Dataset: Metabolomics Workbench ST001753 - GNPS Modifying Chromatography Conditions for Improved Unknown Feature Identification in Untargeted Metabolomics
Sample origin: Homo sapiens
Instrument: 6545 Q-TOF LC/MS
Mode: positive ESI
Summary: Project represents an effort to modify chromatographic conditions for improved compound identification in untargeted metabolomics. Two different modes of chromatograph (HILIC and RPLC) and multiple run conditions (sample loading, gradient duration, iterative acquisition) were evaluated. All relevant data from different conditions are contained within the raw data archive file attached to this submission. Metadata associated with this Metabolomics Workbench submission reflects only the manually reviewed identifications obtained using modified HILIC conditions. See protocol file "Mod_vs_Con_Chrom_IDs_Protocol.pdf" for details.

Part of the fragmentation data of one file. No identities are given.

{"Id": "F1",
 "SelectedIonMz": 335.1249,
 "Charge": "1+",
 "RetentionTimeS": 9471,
 "moz": [85.0971,90.9797,99.0424,107.0823,216.8741,274.1775,317.2137,335.1235],
 "h": [7.9,18.7,20.4,8.9,7.0,10.5,2.4,100.0]}

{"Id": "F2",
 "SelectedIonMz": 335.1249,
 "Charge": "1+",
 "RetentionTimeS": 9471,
 "moz": [91.0556,127.0352,149.1293,211.0563,226.8879,228.9077,228.9393,231.0277,231.0865,258.9993,267.0585,282.2566,283.1060,289.2479,291.0239,303.1445,335.1225],
 "h": [16.9,17.5,10.4,46.5,28.3,21.4,2.4,5.3,27.7,4.0,20.1,10.1,36.3,19.0,17.0,30.7,100.0]}

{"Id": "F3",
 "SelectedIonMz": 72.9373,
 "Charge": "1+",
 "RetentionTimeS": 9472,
 "moz": [41.0385,42.0338,43.0173,44.0491,45.0335,45.2528,46.0654,46.0853,55.9343,56.0479,57.0571,72.9368],
 "h": [24.4,29.5,15.0,82.1,21.6,2.2,20.4,1.6,100.0,1.1,25.4,62.3]}

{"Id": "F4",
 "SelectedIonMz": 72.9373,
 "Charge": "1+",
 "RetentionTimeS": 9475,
 "moz": [41.0378,43.0533,44.0490,45.0337,55.9340,72.9365],
 "h": [11.8,2.2,16.7,50.4,100.0,81.5]}

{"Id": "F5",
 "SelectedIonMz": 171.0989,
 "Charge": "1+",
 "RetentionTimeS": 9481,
 "moz": [43.0540,74.9374,74.9717,93.9716,94.9727,96.9376,96.9748,97.9419,98.9588],
 "h": [48.1,83.9,4.4,18.2,31.4,85.1,1.9,61.3,100.0]}

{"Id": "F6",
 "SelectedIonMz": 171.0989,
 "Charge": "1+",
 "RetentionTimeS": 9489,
 "moz": [54.9454,68.9792,88.0750,94.9430,96.9376,98.9353,98.9599],
 "h": [75.2,50.8,85.7,61.3,100.0,30.8,20.4]}

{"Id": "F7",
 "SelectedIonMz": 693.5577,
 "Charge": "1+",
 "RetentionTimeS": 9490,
 "moz": [130.1624,187.1476,203.1629,226.9504,294.9462,325.2162,411.0339,663.4430,690.2284,693.5572],
 "h": [7.4,6.7,3.5,6.8,0.8,24.0,1.4,4.0,0.9,100.0]}

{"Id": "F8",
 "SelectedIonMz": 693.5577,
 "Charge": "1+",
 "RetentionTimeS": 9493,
 "moz": [121.1006,173.1513,181.1050,325.2169,327.2155,394.8886,491.2701,493.2694,626.0526,642.4519,645.0467,645.7648,652.9889,663.4506,676.3124,676.6572,693.5547],
 "h": [6.1,2.4,1.6,11.7,0.9,2.0,1.8,3.1,4.4,1.3,5.3,0.7,8.4,1.4,1.6,7.4,100.0]}

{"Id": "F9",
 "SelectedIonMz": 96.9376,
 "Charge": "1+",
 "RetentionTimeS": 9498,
 "moz": [43.0177,43.0415,43.0654,54.9364,55.0191,55.0527,55.9441,56.0476,56.0715,64.9773],
 "h": [83.7,100.0,7.5,51.3,52.7,17.2,30.2,54.2,4.9,41.7]}

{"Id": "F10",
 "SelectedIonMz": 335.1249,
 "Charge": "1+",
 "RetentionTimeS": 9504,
 "moz": [117.9584,118.0030,146.9115,199.9959,226.8943,247.1737,263.9214,271.2369,275.8264,289.1360,335.1234],
 "h": [21.8,1.1,12.2,29.8,15.4,5.8,8.1,8.9,21.1,11.4,100.0]}

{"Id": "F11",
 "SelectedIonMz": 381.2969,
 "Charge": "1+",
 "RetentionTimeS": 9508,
 "moz": [46.0657,88.1104,121.0473,147.0609,147.1138,161.0933,164.1478,176.9214,213.0294,276.8054,286.9965,349.7845,381.2982],
 "h": [29.5,27.9,33.3,26.3,0.9,2.5,11.4,9.1,19.4,2.2,10.9,1.6,100.0]}

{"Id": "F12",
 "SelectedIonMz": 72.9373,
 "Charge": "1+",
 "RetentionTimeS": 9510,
 "moz": [41.0373,42.0327,43.0185,43.0341,44.0491,45.0338,55.9339,72.9364],
 "h": [1.5,10.0,10.1,19.1,8.6,13.8,86.2,100.0]}

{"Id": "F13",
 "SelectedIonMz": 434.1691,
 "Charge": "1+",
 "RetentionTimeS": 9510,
 "moz": [58.0732,64.9756,90.9759,163.0591,191.0653,220.9340,237.0765,237.9920,238.0754,266.9937,298.9904,325.8466,327.7880,353.0395,370.7935,385.1150,386.1090],
 "h": [1.5,2.1,1.2,21.0,1.1,4.7,100.0,1.1,15.7,3.0,1.4,1.7,1.1,3.5,2.4,2.9,1.6]}

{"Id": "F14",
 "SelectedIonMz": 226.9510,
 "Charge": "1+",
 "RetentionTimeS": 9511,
 "moz": [43.0165,57.0317,73.0393,90.9756,91.1182,137.0080,166.8580,167.0189,197.0281],
 "h": [2.7,7.3,2.4,100.0,2.7,6.3,1.4,15.6,15.4]}

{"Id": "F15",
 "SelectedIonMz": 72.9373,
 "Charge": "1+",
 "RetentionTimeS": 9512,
 "moz": [42.0341,43.0169,44.0498,44.0791,45.0334,46.0640,55.9335,56.1971,72.9360],
 "h": [10.9,5.8,100.0,1.4,22.6,1.4,47.9,2.3,56.0]}

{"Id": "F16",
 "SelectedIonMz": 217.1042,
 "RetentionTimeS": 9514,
 "moz": [55.9341,80.9478,104.0485,104.0859,156.8653,167.8626,184.8674,217.1031],
 "h": [31.1,24.7,47.4,3.2,50.1,9.2,11.4,100.0]}

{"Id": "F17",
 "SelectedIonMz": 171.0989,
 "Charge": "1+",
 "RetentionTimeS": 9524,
 "moz": [53.9399,53.9468,55.0540,81.0682,97.9357,97.9652,98.9580],
 "h": [54.7,65.6,13.5,12.2,100.0,4.9,5.9]}

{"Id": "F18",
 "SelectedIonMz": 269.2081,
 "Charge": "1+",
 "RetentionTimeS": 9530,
 "moz": [64.9768,73.0404,83.0848,83.1150,97.0978,109.0600,125.1299,155.1201,165.0953,190.0945,190.1488,226.2130,252.0996,269.2083],
 "h": [39.2,100.0,35.2,2.4,12.0,7.2,40.0,26.4,8.8,39.7,1.7,24.2,35.5,50.5]}

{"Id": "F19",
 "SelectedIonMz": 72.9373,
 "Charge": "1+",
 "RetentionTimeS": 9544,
 "moz": [41.0378,42.1219,43.0180,43.0371,44.0502,44.2438,45.0344,55.9342,56.0484,56.3796,57.0580,72.9385],
 "h": [2.1,5.6,18.2,8.6,97.9,1.1,100.0,38.6,3.6,1.8,6.3,29.3]}

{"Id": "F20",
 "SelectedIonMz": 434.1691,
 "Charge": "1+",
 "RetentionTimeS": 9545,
 "moz": [71.0845,100.1133,157.0784,163.0379,163.0601,167.0271,207.9997,237.0775,238.0767,238.1338,267.0027,311.0951,340.3402,386.0746],
 "h": [7.7,1.2,2.5,2.8,13.8,2.3,1.9,100.0,16.6,1.3,1.1,2.6,1.2,1.0]}

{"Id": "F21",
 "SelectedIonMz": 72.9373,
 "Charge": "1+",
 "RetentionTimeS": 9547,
 "moz": [42.0339,42.0616,42.9985,43.0168,43.2335,44.0469,44.9963,45.0322,45.0521,55.9335,56.0496,58.0644,58.0968,72.9364],
 "h": [25.4,1.2,4.2,2.3,1.1,1.2,8.4,17.6,8.8,45.3,25.7,31.5,1.4,100.0]}

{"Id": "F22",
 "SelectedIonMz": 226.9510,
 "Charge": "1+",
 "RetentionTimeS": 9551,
 "moz": [55.0533,90.9767,91.1181,95.0582,95.1011,120.9924,125.0577,137.0071,167.0156,177.1607,192.0918,209.1349],
 "h": [13.0,100.0,3.1,14.4,1.1,6.0,5.9,4.0,21.8,2.4,8.1,4.6]}

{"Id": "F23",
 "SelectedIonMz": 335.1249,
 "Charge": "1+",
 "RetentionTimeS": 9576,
 "moz": [127.0357,129.0662,198.0968,274.9796,303.2273,329.1449,335.1214],
 "h": [9.6,3.9,53.3,35.2,12.0,7.4,100.0]}

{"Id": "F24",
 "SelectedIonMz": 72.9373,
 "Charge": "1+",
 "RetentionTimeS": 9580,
 "moz": [42.0345,44.0499,44.9971,45.0339,45.0471,45.3025,55.0537,55.9346,56.0496,56.0796,56.4286,72.9371],
 "h": [47.2,43.8,20.6,56.7,10.0,3.8,10.7,100.0,53.5,1.4,2.0,54.1]}

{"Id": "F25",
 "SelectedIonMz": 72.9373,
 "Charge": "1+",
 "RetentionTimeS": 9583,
 "moz": [41.0382,42.0348,43.0182,44.0500,45.0335,45.0533,55.9342,58.0658,72.9366],
 "h": [7.5,19.2,17.5,100.0,11.3,7.8,15.7,7.2,28.5]}

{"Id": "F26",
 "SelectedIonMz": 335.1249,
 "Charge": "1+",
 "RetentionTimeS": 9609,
 "moz": [84.9171,131.0287,163.0696,211.0709,215.0136,303.0274,335.1262],
 "h": [3.5,13.7,55.9,18.8,13.8,15.9,100.0]}

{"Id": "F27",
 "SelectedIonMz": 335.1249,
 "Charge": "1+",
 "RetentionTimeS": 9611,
 "moz": [88.9783,89.0556,90.9771,123.0396,165.0903,177.1619,228.8184,228.9125,231.0866,335.1257],
 "h": [1.2,7.0,14.5,9.0,1.8,2.8,6.2,1.4,3.2,100.0]}

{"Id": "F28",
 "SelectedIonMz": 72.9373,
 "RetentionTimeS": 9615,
 "moz": [41.0395,42.0332,44.0498,44.0729,44.9962,45.0337,47.6250,55.9336,56.0491,56.0686,57.0551,70.0627,72.9371],
 "h": [18.4,32.6,61.9,0.9,6.0,62.9,10.3,86.3,8.8,1.2,3.8,1.4,100.0]}

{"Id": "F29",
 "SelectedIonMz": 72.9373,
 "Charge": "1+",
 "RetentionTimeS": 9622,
 "moz": [43.0175,44.0134,44.0495,45.0326,55.0550,55.9354,56.1158,57.0559,71.0694,72.9376],
 "h": [32.6,5.0,41.6,29.8,21.3,56.2,2.9,8.7,11.4,100.0]}

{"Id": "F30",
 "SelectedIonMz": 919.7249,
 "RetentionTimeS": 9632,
 "moz": [215.1321,336.9227,362.9210,695.1781,714.0552,784.7896,889.0699,901.3917,902.5981,917.0627,919.7153],
 "h": [0.9,2.2,4.2,1.0,0.8,0.9,0.9,4.0,1.8,0.6,100.0]}

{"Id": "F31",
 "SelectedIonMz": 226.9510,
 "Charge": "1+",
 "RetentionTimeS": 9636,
 "moz": [51.9381,57.0701,73.0373,90.9761,91.0551,137.0079,151.0077,167.0174,197.0244],
 "h": [1.6,7.7,15.4,100.0,10.1,14.5,11.5,7.4,8.5]}

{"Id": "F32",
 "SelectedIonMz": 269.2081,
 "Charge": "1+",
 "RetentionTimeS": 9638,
 "moz": [57.0689,58.0625,64.9762,69.0681,95.0848,119.8909,121.0591,125.0960,163.8646,176.8676,226.2489,269.2047],
 "h": [45.9,24.1,59.6,53.5,75.0,22.0,42.7,78.8,27.2,20.8,60.1,100.0]}

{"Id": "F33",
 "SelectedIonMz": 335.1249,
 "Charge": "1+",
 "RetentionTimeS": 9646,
 "moz": [109.1028,237.0865,245.0518,258.9980,289.0128,289.1451,299.2520,305.0400,335.1240],
 "h": [25.5,18.7,31.9,19.5,36.3,10.2,30.9,38.7,100.0]}

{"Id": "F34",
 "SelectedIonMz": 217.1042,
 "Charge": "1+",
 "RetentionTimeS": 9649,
 "moz": [51.9384,55.0527,55.9320,80.9464,89.0222,90.9752,140.8683,156.8689,217.1024],
 "h": [56.2,45.8,20.2,6.4,41.9,55.4,32.3,18.7,100.0]}

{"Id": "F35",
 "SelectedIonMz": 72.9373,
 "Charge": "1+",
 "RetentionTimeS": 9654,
 "moz": [42.0335,43.0946,44.0491,44.9825,45.0346,45.0530,55.9346,55.9651,56.0498,57.0568,58.0593,72.9371],
 "h": [16.8,3.6,23.6,6.2,57.5,29.1,44.1,1.1,33.5,33.2,7.0,100.0]}

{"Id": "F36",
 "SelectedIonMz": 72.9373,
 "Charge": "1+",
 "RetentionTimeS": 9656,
 "moz": [42.0336,44.0125,44.0494,45.0155,45.0339,45.0825,55.9351,55.9706,56.0492,70.0637,72.9373],
 "h": [22.5,1.4,30.6,13.1,28.4,1.9,93.0,1.2,23.9,6.3,100.0]}

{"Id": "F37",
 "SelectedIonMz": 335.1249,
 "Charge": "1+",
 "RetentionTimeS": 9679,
 "moz": [46.0638,64.9744,90.9774,91.0520,196.2292,203.1030,213.0798,228.9047,277.0286,282.2477,303.1723,303.3658,317.1675,335.1226],
 "h": [21.0,7.2,40.6,14.0,6.3,2.6,14.6,15.4,9.4,16.6,6.9,1.4,3.2,100.0]}

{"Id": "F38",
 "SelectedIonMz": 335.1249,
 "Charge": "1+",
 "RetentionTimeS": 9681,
 "moz": [46.0646,88.9787,149.0058,229.9787,233.1154,247.0145,258.9882,289.0006,303.1137,303.1486,317.1838,335.1215],
 "h": [41.4,43.1,13.8,22.3,33.8,11.6,19.0,18.6,19.9,33.5,3.4,100.0]}

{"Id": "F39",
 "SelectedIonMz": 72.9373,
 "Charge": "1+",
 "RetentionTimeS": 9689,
 "moz": [41.0389,42.0335,43.0180,43.0418,44.0495,44.1367,45.0335,45.3436,55.9345,56.0566,57.0574,58.0206,72.9370],
 "h": [9.8,15.6,34.9,2.4,91.6,2.7,56.9,3.1,23.4,8.9,2.7,7.0,100.0]}

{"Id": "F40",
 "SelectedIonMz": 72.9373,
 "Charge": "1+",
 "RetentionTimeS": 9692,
 "moz": [41.0386,42.0333,43.0366,44.0499,44.3287,44.3538,44.9964,45.0342,45.0845,45.1989,45.2550,45.4002,55.9341,55.9644,56.0482,70.0652,72.9354],
 "h": [42.4,6.0,12.4,71.7,1.9,5.2,5.2,62.4,1.1,1.0,2.5,1.8,100.0,2.4,13.1,10.7,34.4]}
